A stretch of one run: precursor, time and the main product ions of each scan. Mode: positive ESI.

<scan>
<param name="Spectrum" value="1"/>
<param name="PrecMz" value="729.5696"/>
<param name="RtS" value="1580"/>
<mz_values>177.1607 221.1183 223.2350 255.2609 265.3228 271.2225 309.2965 315.3878 353.3287 397.3976 441.3003 459.3237 485.3693 503.4211 529.2552 547.3426 548.4896 641.4502 685.5368 709.5383 710.3875 711.3973</mz_values>
<intensity_values>172 341 94 130 299 141 241 270 258 152 245 132 100 118 79 1000 179 294 222 360 286 136</intensity_values>
</scan>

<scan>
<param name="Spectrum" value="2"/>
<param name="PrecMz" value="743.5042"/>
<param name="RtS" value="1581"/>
<mz_values>177.1428 221.2213 265.1891 285.2903 309.3187 329.2324 353.3577 397.3433 441.2063 479.3920 485.2658 523.5074 529.4212 547.3770 548.3316 567.4609 611.4772 637.3546 655.5048 656.7427 699.6318 700.7117</mz_values>
<intensity_values>464 355 556 654 424 763 363 260 150 170 135 141 111 1000 220 130 205 122 484 136 524 106</intensity_values>
</scan>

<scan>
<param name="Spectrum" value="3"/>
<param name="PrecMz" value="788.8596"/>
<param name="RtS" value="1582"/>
<mz_values>177.1389 265.2794 309.2601 313.3447 353.2706 357.2361 397.4201 404.4985 406.3817 441.3715 449.4052 547.3859 719.5386 720.6121 727.7003 751.4972 752.5048 753.4684 769.7126 770.9980 771.6346 772.6327</mz_values>
<intensity_values>35 47 45 53 43 66 29 37 328 29 27 72 72 25 27 127 45 30 212 190 1000 513</intensity_values>
</scan>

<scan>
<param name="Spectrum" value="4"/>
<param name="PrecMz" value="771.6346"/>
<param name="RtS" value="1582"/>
<mz_values>177.2003 221.1331 265.3240 309.3025 313.3113 353.3022 357.3609 358.3560 397.2446 441.4224 485.5844 507.6041 547.5302 551.6231 639.6328 683.4882 684.3295 727.4667 728.6718 751.6096 752.6899 753.5649</mz_values>
<intensity_values>401 221 378 480 565 367 663 164 220 187 128 113 615 146 132 343 126 310 161 1000 242 107</intensity_values>
</scan>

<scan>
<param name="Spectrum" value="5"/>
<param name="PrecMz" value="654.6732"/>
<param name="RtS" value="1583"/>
<mz_values>191.1693 235.2131 279.2693 323.2432 339.1825 341.3180 367.2390 385.3244 386.3462 399.2900 535.5341 537.5928 591.3272 634.9256 635.5740 637.4938 638.5266</mz_values>
<intensity_values>29 60 47 48 95 85 42 268 45 113 23 49 42 34 81 1000 334</intensity_values>
</scan>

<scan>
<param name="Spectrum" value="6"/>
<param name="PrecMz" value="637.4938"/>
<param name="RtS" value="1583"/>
<mz_values>132.9721 147.0819 191.1488 207.2423 235.1360 251.2742 265.1985 279.1269 297.2484 323.2094 339.2164 341.3298 342.3251 367.3237 385.2369 386.2609 535.5489 580.8938 581.5361 589.4825 591.2507 592.4161</mz_values>
<intensity_values>43 74 101 47 211 48 53 190 58 151 270 371 56 129 1000 195 100 45 84 49 189 63</intensity_values>
</scan>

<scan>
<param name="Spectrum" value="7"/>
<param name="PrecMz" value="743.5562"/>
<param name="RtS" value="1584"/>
<mz_values>177.1316 221.2165 255.3195 265.1987 285.2639 309.2707 329.1232 330.3612 353.3392 397.3351 441.3685 459.4156 479.4987 503.5276 523.6154 547.4731 548.5343 611.3820 637.3901 655.5388 699.4963 700.4741</mz_values>
<intensity_values>384 314 219 400 668 412 682 163 418 350 194 150 172 115 140 1000 193 157 122 451 499 164</intensity_values>
</scan>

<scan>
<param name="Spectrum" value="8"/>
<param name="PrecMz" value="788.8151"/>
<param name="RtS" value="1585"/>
<mz_values>221.2461 265.2807 313.2471 353.4326 357.1258 397.3801 406.3344 449.3960 503.4189 547.4579 683.5772 719.5054 720.5533 727.5535 751.5483 752.6530 753.5662 768.8149 769.5573 770.4990 771.5921 772.5889</mz_values>
<intensity_values>29 37 41 24 50 23 309 28 24 58 27 72 24 26 142 59 22 25 230 77 1000 355</intensity_values>
</scan>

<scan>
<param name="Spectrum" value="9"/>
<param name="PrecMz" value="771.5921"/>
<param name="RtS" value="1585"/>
<mz_values>177.1611 221.1397 265.1902 309.3682 313.3375 353.2706 355.4188 357.3411 358.2615 397.2521 441.4498 507.4442 547.4283 548.5915 595.4664 639.6188 683.6027 684.5378 727.6113 751.5363 752.5928 753.5765</mz_values>
<intensity_values>260 183 385 443 430 216 123 523 114 310 187 192 709 130 135 205 340 167 396 1000 301 137</intensity_values>
</scan>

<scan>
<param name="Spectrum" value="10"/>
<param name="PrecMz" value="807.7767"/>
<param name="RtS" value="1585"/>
<mz_values>211.0354 337.3621 339.4159 357.2883 373.3904 374.4386 435.2748 509.4788 527.5522 528.5586 592.4785 617.6212 618.7040 653.4962 654.5375 733.6887 734.7087 788.0858 788.8290 789.7335 790.6437 805.6004</mz_values>
<intensity_values>187 126 226 396 469 138 105 261 509 156 106 299 88 665 258 461 251 150 519 1000 267 160</intensity_values>
</scan>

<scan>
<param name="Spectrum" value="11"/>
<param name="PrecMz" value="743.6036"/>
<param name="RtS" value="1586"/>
<mz_values>177.0859 221.1793 265.2867 285.3334 309.2101 329.2449 353.3108 397.3077 441.3775 479.4566 505.3569 523.6055 529.3765 547.4223 548.6097 611.6187 637.5930 655.4942 656.5947 699.6145 700.6509 725.4191</mz_values>
<intensity_values>391 318 615 709 485 897 380 351 219 155 121 258 119 1000 201 165 126 515 192 632 171 157</intensity_values>
</scan>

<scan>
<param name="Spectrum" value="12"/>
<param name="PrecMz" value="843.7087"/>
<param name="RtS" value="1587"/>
<mz_values>177.2278 221.1738 265.2183 267.3325 309.1736 341.3558 353.2769 385.2399 386.2949 397.3138 441.3607 485.4331 517.1987 529.2967 579.7399 591.4678 592.5092 623.5026 711.7321 755.5056 799.5305 800.6082</mz_values>
<intensity_values>258 310 494 123 534 632 427 845 189 309 314 271 146 178 175 1000 240 211 150 476 571 191</intensity_values>
</scan>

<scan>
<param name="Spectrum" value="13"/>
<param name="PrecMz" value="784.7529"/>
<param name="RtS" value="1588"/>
<mz_values>265.2939 353.3472 397.3519 398.2732 399.2122 441.4583 485.5007 503.4685 573.3951 661.5037 723.5914 749.4825 750.6025 765.6094 767.5775 768.6015</mz_values>
<intensity_values>87 108 98 21 47 43 41 48 27 26 32 683 308 24 1000 322</intensity_values>
</scan>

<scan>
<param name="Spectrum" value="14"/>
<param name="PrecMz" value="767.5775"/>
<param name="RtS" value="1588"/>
<mz_values>177.2310 309.3283 353.3296 397.3698 398.3765 441.3735 485.2060 503.4395 529.4246 573.4941 617.5738 661.4485 679.5654 723.6086 749.5806 750.6676</mz_values>
<intensity_values>20 87 102 148 29 49 40 62 33 29 26 44 37 23 1000 256</intensity_values>
</scan>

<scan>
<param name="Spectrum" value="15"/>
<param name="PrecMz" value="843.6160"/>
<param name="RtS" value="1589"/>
<mz_values>177.1599 221.2100 265.2190 309.3117 341.2701 353.2024 385.3142 386.3607 397.3742 441.3795 485.3177 503.4886 529.3610 573.3578 579.6166 591.3795 592.4241 623.5424 667.5667 711.5650 755.6537 799.6085</mz_values>
<intensity_values>294 370 577 503 661 406 1000 161 575 382 170 155 271 196 173 957 243 326 179 209 594 689</intensity_values>
</scan>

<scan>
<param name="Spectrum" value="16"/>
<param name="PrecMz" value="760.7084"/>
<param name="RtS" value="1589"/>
<mz_values>177.2064 221.2150 265.2828 285.2932 309.3575 329.2982 353.2208 397.3184 547.4073 617.6747 618.6589 619.7251 655.5670 699.5920 723.5416 743.4912 744.5695 745.6369</mz_values>
<intensity_values>28 21 32 44 29 42 30 23 50 118 44 20 20 28 23 1000 386 33</intensity_values>
</scan>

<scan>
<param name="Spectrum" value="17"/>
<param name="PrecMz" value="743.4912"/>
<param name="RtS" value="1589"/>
<mz_values>161.1661 177.2287 221.2387 265.2449 285.2406 309.3314 329.2955 353.2395 397.3376 441.2531 479.4457 485.3261 523.4406 547.4310 548.5449 611.4861 655.6325 656.6831 699.4772 723.5511 724.6816 725.5419</mz_values>
<intensity_values>130 477 464 336 647 455 787 442 323 336 124 134 146 1000 247 174 436 145 441 196 142 138</intensity_values>
</scan>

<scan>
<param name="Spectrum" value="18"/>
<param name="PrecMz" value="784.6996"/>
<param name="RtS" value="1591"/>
<mz_values>221.2430 265.2836 309.3038 353.2619 397.3204 398.3615 399.3710 441.5002 485.3091 503.4618 529.4453 661.4239 749.5580 750.5849 765.4783 767.4802 768.5563</mz_values>
<intensity_values>21 111 75 109 109 25 33 47 42 54 27 27 693 340 22 1000 392</intensity_values>
</scan>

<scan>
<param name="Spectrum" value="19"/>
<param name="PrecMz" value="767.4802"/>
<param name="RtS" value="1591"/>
<mz_values>221.2456 265.3072 266.3331 309.3155 310.3174 353.3144 397.3935 398.4709 441.3513 459.4781 485.4675 503.4782 529.4731 661.5180 679.5907 705.7253 723.6226 749.5148 750.5217</mz_values>
<intensity_values>20 150 22 101 21 140 114 23 77 25 44 80 31 45 33 20 28 1000 249</intensity_values>
</scan>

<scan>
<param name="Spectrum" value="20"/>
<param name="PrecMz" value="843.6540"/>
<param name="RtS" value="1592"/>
<mz_values>221.1780 223.1954 265.2568 309.3329 341.2611 353.1633 384.6833 385.4027 397.2551 441.4085 485.3754 529.3467 579.6265 591.5273 592.5102 623.6454 649.5928 711.6348 737.4833 755.6559 799.6048 800.7089</mz_values>
<intensity_values>318 121 321 455 686 501 120 793 348 245 194 159 186 1000 126 165 116 229 185 323 416 245</intensity_values>
</scan>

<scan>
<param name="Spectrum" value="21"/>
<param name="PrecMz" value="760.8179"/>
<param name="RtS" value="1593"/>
<mz_values>177.0777 221.2002 265.2900 285.2968 309.2911 329.2173 353.2322 378.4005 397.3607 406.4442 547.4760 617.7445 618.6451 723.5093 741.5425 743.5277 744.5369 745.5149</mz_values>
<intensity_values>27 21 30 30 32 51 29 32 20 61 54 237 86 43 69 1000 388 55</intensity_values>
</scan>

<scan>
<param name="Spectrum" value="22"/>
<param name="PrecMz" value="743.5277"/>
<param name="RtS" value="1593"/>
<mz_values>177.1876 221.1890 265.1410 285.2979 286.2999 309.2822 329.2276 353.2291 373.0884 397.3105 441.3360 459.3629 547.4515 548.4743 567.6512 611.5590 655.4400 656.5028 699.5812 700.6657 723.6069 725.5416</mz_values>
<intensity_values>451 442 519 645 149 462 886 445 149 427 290 178 1000 306 183 138 478 149 519 226 360 177</intensity_values>
</scan>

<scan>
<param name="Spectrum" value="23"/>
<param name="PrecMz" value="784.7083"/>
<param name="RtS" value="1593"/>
<mz_values>177.2292 265.2806 309.3478 353.3133 397.3550 399.3681 441.3241 485.5019 503.4587 573.5035 661.5750 679.6319 723.6445 749.5035 750.6429 765.5641 766.6723 767.6472 768.6461</mz_values>
<intensity_values>24 90 84 92 99 30 52 31 47 21 32 22 21 715 284 21 22 1000 331</intensity_values>
</scan>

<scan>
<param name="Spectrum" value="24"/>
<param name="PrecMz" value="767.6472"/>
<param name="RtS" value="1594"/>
<mz_values>309.3254 353.3359 397.3358 398.3142 441.3787 485.4435 503.5464 529.4486 573.5314 661.4399 679.5185 705.6157 723.5757 749.5806 750.5817</mz_values>
<intensity_values>106 140 145 25 62 45 45 21 35 69 29 23 36 1000 263</intensity_values>
</scan>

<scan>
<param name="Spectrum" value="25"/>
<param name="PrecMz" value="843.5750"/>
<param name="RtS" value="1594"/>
<mz_values>177.2051 219.2411 221.1904 265.2628 309.3687 341.2427 353.2729 385.3365 397.2540 441.2730 485.3483 529.2162 573.2973 579.4055 591.4821 592.6013 667.5692 711.4664 755.6085 756.6804 799.5817 800.6197</mz_values>
<intensity_values>342 130 196 461 402 673 416 807 431 257 231 144 156 213 1000 163 123 157 614 164 646 275</intensity_values>
</scan>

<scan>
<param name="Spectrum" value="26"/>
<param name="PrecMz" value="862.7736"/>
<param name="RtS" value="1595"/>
<mz_values>265.2839 309.2051 341.3244 353.2074 385.3680 397.3536 591.4282 799.8021 843.6409 844.6393 845.6126</mz_values>
<intensity_values>28 30 38 26 52 27 53 21 1000 407 132</intensity_values>
</scan>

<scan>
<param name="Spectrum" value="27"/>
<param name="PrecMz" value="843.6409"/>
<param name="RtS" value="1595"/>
<mz_values>221.1873 265.1386 309.2930 341.3103 353.2883 385.2881 386.2814 397.3380 441.2709 485.4683 529.3995 579.6475 591.5875 592.5739 605.4036 623.4542 667.6167 711.5530 755.5669 756.6037 799.5827 800.6512</mz_values>
<intensity_values>310 515 420 731 368 1000 174 343 452 277 192 259 863 229 154 205 160 317 587 175 767 202</intensity_values>
</scan>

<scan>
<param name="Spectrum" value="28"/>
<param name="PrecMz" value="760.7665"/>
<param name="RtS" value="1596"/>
<mz_values>177.1768 265.1618 285.2814 309.2518 329.3717 353.3533 378.4680 397.2872 406.3521 547.4495 617.6674 618.7266 619.7787 655.5914 699.6191 723.6070 724.6771 741.4913 742.5225 743.5556 744.5628 745.7404</mz_values>
<intensity_values>31 31 35 33 45 34 67 25 102 42 347 156 36 25 24 65 34 108 47 1000 423 49</intensity_values>
</scan>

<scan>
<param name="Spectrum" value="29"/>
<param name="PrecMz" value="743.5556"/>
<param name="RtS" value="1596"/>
<mz_values>177.1819 221.1850 265.2219 285.2311 309.2375 329.2758 353.3128 397.4235 441.3107 479.5080 485.3751 523.5010 547.3303 548.4094 567.5240 611.6286 655.5641 699.6603 700.6157 723.4385 724.4768 725.5745</mz_values>
<intensity_values>622 595 524 744 565 708 493 401 316 255 205 279 1000 339 245 221 666 606 222 781 359 343</intensity_values>
</scan>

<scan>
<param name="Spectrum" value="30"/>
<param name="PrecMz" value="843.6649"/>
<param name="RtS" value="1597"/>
<mz_values>177.1175 221.2793 265.2846 309.3014 341.3682 353.2512 385.3279 386.2296 397.3259 441.3470 485.3362 503.4661 529.3784 535.4019 573.3488 591.4135 592.4853 667.6376 711.6628 755.6932 799.6824 800.7337</mz_values>
<intensity_values>292 344 451 512 765 446 1000 156 271 253 191 138 223 205 141 933 173 139 202 438 612 218</intensity_values>
</scan>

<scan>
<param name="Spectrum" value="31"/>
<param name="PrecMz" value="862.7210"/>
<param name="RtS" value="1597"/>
<mz_values>265.1758 309.2342 341.3157 353.4263 385.2421 397.3871 441.3638 591.4706 755.6406 799.7013 843.6249 844.6191 845.6935 846.7004</mz_values>
<intensity_values>35 36 57 24 61 26 25 62 28 25 1000 463 125 24</intensity_values>
</scan>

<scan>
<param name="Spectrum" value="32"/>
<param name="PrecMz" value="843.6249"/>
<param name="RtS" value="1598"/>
<mz_values>221.2504 265.2416 297.3340 309.2866 341.2838 353.1978 385.2736 386.2791 397.2970 441.4019 485.4645 535.6523 561.3687 579.6705 591.6245 592.5567 623.5489 711.6928 755.0432 755.7302 799.5008 800.7086</mz_values>
<intensity_values>351 673 291 679 954 576 1000 177 531 411 314 267 231 174 799 262 177 196 190 427 803 403</intensity_values>
</scan>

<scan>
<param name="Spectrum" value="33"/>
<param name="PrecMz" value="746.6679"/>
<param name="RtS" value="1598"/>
<mz_values>547.4229 603.6952 604.7032 605.6401 729.5651 730.4937</mz_values>
<intensity_values>22 1000 369 85 340 112</intensity_values>
</scan>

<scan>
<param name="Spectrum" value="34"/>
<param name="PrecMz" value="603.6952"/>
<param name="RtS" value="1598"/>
<mz_values>131.1481 163.1977 179.2100 181.1162 201.1475 205.2485 209.1938 233.2800 237.2359 247.2766 251.2085 252.2636 266.3130 321.3677 322.1932 335.3584 336.3904 353.3910 511.7321 529.6650 530.6331 547.6141</mz_values>
<intensity_values>95 217 208 90 85 130 87 554 107 177 820 302 148 306 108 1000 262 244 105 602 201 79</intensity_values>
</scan>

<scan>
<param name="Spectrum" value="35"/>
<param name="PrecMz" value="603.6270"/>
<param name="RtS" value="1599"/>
<mz_values>123.0872 135.0845 149.1805 151.1542 177.1569 191.1663 205.2237 233.2632 237.2313 247.3134 251.2882 261.2575 303.3438 324.7901 339.3975 351.2865 353.4362 511.6802 512.5996 529.5353 530.5826 547.6857</mz_values>
<intensity_values>179 579 502 301 192 212 209 514 124 387 1000 496 119 96 504 99 236 153 114 720 323 299</intensity_values>
</scan>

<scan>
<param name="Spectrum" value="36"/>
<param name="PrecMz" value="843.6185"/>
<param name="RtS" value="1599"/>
<mz_values>177.2161 221.2551 265.1951 297.3611 309.2900 341.3483 353.2527 385.3119 386.3519 397.2851 441.2709 485.2828 529.3795 573.5557 591.4759 592.5416 623.4469 711.5226 755.6810 756.6233 799.6254 825.5783</mz_values>
<intensity_values>333 414 593 161 604 992 490 1000 154 341 283 204 178 153 823 167 176 277 504 159 598 178</intensity_values>
</scan>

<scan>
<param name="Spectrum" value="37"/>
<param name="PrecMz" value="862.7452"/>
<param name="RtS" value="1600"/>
<mz_values>221.2664 265.1732 309.2926 341.3443 353.2982 385.2604 397.2674 441.2243 591.4702 755.6396 799.6903 843.5611 844.6479 845.6530 846.8299</mz_values>
<intensity_values>20 32 39 44 33 52 22 21 47 22 27 1000 469 124 24</intensity_values>
</scan>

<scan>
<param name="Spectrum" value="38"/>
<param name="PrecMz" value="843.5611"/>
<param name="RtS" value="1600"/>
<mz_values>175.2251 177.0122 221.2164 265.3235 309.2348 341.3525 342.4097 353.3137 385.3634 397.3826 429.1828 441.3474 485.4057 579.6226 591.4461 592.5567 711.6948 737.5453 755.5892 756.5622 799.6578 800.7663</mz_values>
<intensity_values>171 195 319 570 626 753 146 586 1000 407 113 277 327 171 842 216 298 158 537 137 571 215</intensity_values>
</scan>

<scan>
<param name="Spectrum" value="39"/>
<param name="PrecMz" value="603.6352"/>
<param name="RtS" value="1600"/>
<mz_values>121.1157 123.0383 147.1366 149.1420 151.1503 163.2091 165.1101 177.2223 179.1960 223.2455 233.2607 265.3000 266.2943 279.3497 317.2871 339.3401 353.3050 511.7536 529.6066 530.5239 547.7969 574.8008</mz_values>
<intensity_values>68 67 67 350 120 156 240 193 76 58 288 496 122 1000 81 177 175 93 471 66 84 48</intensity_values>
</scan>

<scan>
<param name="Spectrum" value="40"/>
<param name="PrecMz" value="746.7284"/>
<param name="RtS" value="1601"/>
<mz_values>603.6218 604.5973 605.6348 729.4553 730.5351</mz_values>
<intensity_values>1000 431 105 242 95</intensity_values>
</scan>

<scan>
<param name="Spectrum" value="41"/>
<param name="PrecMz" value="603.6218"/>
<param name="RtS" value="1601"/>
<mz_values>136.1022 137.1683 147.1836 151.1853 163.1962 195.0003 237.2462 251.2726 265.3202 266.2188 279.2708 280.2978 307.3463 322.7093 335.3295 336.4070 351.3463 364.2697 511.5086 529.7028 530.6777 547.5653</mz_values>
<intensity_values>44 66 40 65 205 64 71 586 475 70 1000 207 247 32 769 261 54 33 41 372 153 53</intensity_values>
</scan>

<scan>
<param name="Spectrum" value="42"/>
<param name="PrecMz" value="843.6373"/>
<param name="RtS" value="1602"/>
<mz_values>177.1858 221.2006 265.1950 309.2604 353.3857 385.2733 386.3079 397.3504 441.3641 485.3152 503.4084 529.5217 535.5830 591.4844 592.5515 605.2853 623.7438 667.6577 755.5062 756.7121 799.5982 800.5906</mz_values>
<intensity_values>264 349 394 382 510 823 128 285 245 254 172 140 177 1000 146 150 215 202 394 179 407 242</intensity_values>
</scan>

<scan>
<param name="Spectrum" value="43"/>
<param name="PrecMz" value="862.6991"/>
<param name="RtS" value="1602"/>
<mz_values>221.1561 265.1052 309.1764 341.4033 353.3569 385.3151 397.3224 591.4854 843.5595 844.6262 845.6452 846.8157</mz_values>
<intensity_values>21 28 32 51 31 48 31 50 1000 432 120 24</intensity_values>
</scan>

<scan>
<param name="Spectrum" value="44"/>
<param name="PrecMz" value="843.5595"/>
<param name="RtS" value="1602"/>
<mz_values>177.2140 265.3117 297.2641 309.3125 341.3179 353.3438 385.2861 386.4125 397.3450 441.2776 485.2714 529.3464 535.5197 579.5248 591.4213 592.5858 711.5839 737.6115 755.6545 756.6058 799.6061 800.5483</mz_values>
<intensity_values>362 365 237 575 865 467 952 171 323 317 207 229 190 212 1000 214 199 179 488 166 624 156</intensity_values>
</scan>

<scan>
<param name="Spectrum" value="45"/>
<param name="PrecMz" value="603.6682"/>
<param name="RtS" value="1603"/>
<mz_values>121.1046 149.1712 163.1857 177.2217 209.2618 233.2792 237.2673 251.2594 252.2507 265.2899 279.3402 280.3110 321.3850 335.3271 339.4215 351.3228 353.3456 493.5809 511.6570 529.6418 530.6567 547.6840</mz_values>
<intensity_values>105 592 174 119 82 558 80 866 146 452 1000 141 188 980 119 123 239 79 104 355 229 116</intensity_values>
</scan>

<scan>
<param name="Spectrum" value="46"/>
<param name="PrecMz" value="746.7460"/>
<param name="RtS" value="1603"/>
<mz_values>603.6058 604.6744 605.7063 729.6294 730.6086</mz_values>
<intensity_values>1000 441 96 215 98</intensity_values>
</scan>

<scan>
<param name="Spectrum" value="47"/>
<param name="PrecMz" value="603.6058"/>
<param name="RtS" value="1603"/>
<mz_values>135.1606 149.1882 163.1762 177.1743 191.2117 201.2427 205.0872 219.2571 252.2407 279.3350 307.3667 317.3863 321.3930 323.3506 335.3658 336.3762 353.3504 511.7335 512.6799 529.6690 530.7057 547.6495</mz_values>
<intensity_values>287 346 170 84 74 76 51 50 73 1000 182 133 188 56 695 154 171 70 50 277 228 99</intensity_values>
</scan>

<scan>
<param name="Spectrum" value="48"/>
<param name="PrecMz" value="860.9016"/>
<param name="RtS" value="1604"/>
<mz_values>177.1784 221.1499 265.1799 309.2045 341.3596 353.3255 385.3491 397.3474 441.4305 591.4579 755.5123 799.6141 841.6457 843.5703 844.6459 845.7214</mz_values>
<intensity_values>21 39 36 44 47 45 61 35 25 56 30 26 134 1000 439 36</intensity_values>
</scan>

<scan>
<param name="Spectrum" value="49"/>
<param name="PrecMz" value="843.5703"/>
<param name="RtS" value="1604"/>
<mz_values>221.2022 265.1494 267.2695 309.2140 341.2589 353.2869 385.2440 386.2635 397.3536 441.2980 485.3951 503.3505 579.6616 591.4651 592.5641 667.5297 711.6417 755.7064 756.5907 799.5287 800.4683 825.6738</mz_values>
<intensity_values>351 564 143 532 688 613 923 188 395 441 169 174 193 1000 238 145 164 503 152 630 149 231</intensity_values>
</scan>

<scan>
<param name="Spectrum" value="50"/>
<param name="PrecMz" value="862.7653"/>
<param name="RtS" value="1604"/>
<mz_values>221.2220 265.1830 309.2802 341.3339 353.3552 385.2932 397.2931 591.5643 799.6041 843.6082 844.6274 845.6841 846.7542</mz_values>
<intensity_values>23 31 39 40 33 56 30 50 31 1000 459 130 24</intensity_values>
</scan>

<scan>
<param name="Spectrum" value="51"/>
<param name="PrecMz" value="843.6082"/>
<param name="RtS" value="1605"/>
<mz_values>177.1974 221.2141 265.2934 297.3645 309.3282 341.3810 353.3001 385.2681 397.3436 441.3299 485.4503 529.3162 535.5306 579.6021 591.4746 592.5366 623.5333 711.7487 755.5916 756.6454 799.6896 800.6688</mz_values>
<intensity_values>396 385 449 205 327 926 482 970 364 385 284 168 169 234 1000 231 164 205 571 267 552 232</intensity_values>
</scan>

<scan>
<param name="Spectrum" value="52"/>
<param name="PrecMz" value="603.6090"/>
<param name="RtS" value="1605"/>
<mz_values>121.1178 165.2136 179.1869 187.2135 191.2244 195.2484 237.2709 251.2368 252.2614 266.2601 279.3191 294.2132 307.3783 335.3291 336.4177 339.1540 353.4228 511.5147 529.5706 530.5975 547.5457 585.5672</mz_values>
<intensity_values>112 82 70 97 89 51 109 570 195 49 897 46 216 1000 153 200 192 109 360 169 73 48</intensity_values>
</scan>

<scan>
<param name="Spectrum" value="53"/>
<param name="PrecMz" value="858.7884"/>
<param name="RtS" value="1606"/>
<mz_values>177.2238 309.3108 339.2929 341.3306 353.3308 383.4209 397.3734 441.3612 591.3766 755.8110 799.8306 841.6567 842.6633 843.6146</mz_values>
<intensity_values>35 78 29 31 50 31 58 35 82 24 22 875 341 1000</intensity_values>
</scan>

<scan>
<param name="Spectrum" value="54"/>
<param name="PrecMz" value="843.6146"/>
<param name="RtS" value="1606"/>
<mz_values>177.1964 221.1695 309.2422 339.2241 341.2987 353.2834 383.3310 384.8889 397.2510 441.3102 485.1957 529.3522 535.3262 547.4493 591.4100 603.5474 623.6685 753.5881 754.5612 755.6467 797.5361 799.7834</mz_values>
<intensity_values>257 320 739 259 454 540 485 185 472 346 153 167 144 130 1000 184 137 314 161 350 371 358</intensity_values>
</scan>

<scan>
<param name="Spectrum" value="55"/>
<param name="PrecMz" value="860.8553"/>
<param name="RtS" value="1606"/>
<mz_values>177.1442 221.2468 265.1116 309.2928 353.3478 385.3179 397.2418 441.2624 485.4203 591.5061 755.7599 799.4742 841.6384 842.5977 843.6284 844.6567 845.6533</mz_values>
<intensity_values>21 29 45 36 44 69 35 26 23 65 20 22 292 151 1000 438 23</intensity_values>
</scan>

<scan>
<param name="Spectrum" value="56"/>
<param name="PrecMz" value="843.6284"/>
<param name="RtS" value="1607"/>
<mz_values>221.1562 265.2433 309.3206 311.3157 341.2780 353.3479 383.1639 385.3089 397.3364 441.4150 485.4385 529.4586 561.3419 573.5708 579.6197 591.6031 592.7087 623.6652 753.6451 755.6079 756.7118 799.6628</mz_values>
<intensity_values>233 572 431 167 649 363 201 598 284 225 221 170 126 125 192 1000 205 201 179 382 137 670</intensity_values>
</scan>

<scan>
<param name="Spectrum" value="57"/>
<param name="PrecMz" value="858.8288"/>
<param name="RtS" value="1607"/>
<mz_values>177.1850 221.2554 265.2382 309.2448 341.4083 353.2556 383.2688 385.4759 397.3904 441.3503 485.3312 529.4077 591.5308 753.6428 799.6923 841.6428 842.6441 843.6379</mz_values>
<intensity_values>24 40 49 59 29 45 35 37 50 47 37 24 98 25 23 1000 364 804</intensity_values>
</scan>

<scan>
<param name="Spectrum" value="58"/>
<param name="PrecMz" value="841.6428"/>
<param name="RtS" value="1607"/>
<mz_values>177.1638 221.1248 265.1651 309.3027 337.3923 339.2974 340.3331 353.3153 383.3016 397.3180 441.3997 485.4426 559.2723 577.5974 591.5644 592.5718 621.5587 665.6103 753.5885 754.5508 797.6430 798.5506</mz_values>
<intensity_values>534 286 894 611 209 489 209 525 771 281 315 299 238 214 1000 196 209 188 641 322 945 371</intensity_values>
</scan>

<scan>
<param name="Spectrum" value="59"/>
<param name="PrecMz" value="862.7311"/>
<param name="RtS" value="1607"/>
<mz_values>177.1561 265.2315 309.1837 341.3091 353.2536 385.4197 397.4143 485.4058 591.5074 755.5632 799.7856 843.6357 844.5994 845.6450 846.7335</mz_values>
<intensity_values>22 36 41 47 31 51 24 21 40 21 23 1000 432 118 24</intensity_values>
</scan>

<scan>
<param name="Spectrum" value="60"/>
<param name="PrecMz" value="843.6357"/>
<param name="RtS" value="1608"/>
<mz_values>177.1906 265.3087 267.1972 309.1344 311.3018 341.3265 353.2616 385.2647 386.4084 397.3381 441.3444 485.2571 535.3364 591.3823 592.4758 649.3815 667.5853 711.5246 755.6462 756.7203 799.5881 800.7548</mz_values>
<intensity_values>402 380 160 427 136 1000 414 919 154 376 270 137 145 960 269 140 132 214 535 132 758 168</intensity_values>
</scan>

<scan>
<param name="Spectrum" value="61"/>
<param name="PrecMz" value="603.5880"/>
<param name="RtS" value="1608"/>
<mz_values>123.1231 161.1908 175.2104 189.0446 191.1953 201.1140 209.1845 237.2859 252.2812 307.3617 309.3868 317.3591 335.3088 336.4182 337.3954 339.2205 340.4149 353.4006 511.4306 529.5376 530.7369 547.6481</mz_values>
<intensity_values>125 88 59 38 69 43 63 78 212 256 46 110 1000 169 39 120 71 103 88 380 192 46</intensity_values>
</scan>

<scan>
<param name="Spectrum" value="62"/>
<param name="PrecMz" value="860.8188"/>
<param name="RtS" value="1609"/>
<mz_values>221.2298 265.3062 309.2495 339.3456 341.2869 353.2924 383.0294 385.4475 397.2983 441.3596 485.2802 591.3634 592.4526 799.8178 841.6121 842.8160 843.7039 844.6865 845.6355</mz_values>
<intensity_values>48 48 60 27 36 67 25 55 54 35 32 104 23 21 736 461 1000 460 32</intensity_values>
</scan>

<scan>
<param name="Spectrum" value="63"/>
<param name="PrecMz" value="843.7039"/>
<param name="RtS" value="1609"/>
<mz_values>221.2007 265.3134 295.3698 309.3322 339.3897 341.3189 353.2905 383.3797 385.3488 397.2732 441.2588 485.3505 573.3170 577.5752 579.3719 591.5085 592.4659 693.5520 753.6177 755.6536 797.6995 799.6746</mz_values>
<intensity_values>207 317 107 417 158 497 603 233 512 320 414 246 113 120 148 1000 208 105 215 320 342 404</intensity_values>
</scan>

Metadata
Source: Natrarchaeobius haloalkaliphilus
Mass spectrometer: LTQ XL
Study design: Intact polar lipids of halo(alkali)philic archaea from hypersaline lakes were profiled, one run per strain. The design is a survey of lipid composition across species, with no experimental treatment.
Material: archaeal biomass lipid extract
Setting: hypersaline lake isolate
Title: Lipidome of archaea From Hypersaline Lakes2
Accession: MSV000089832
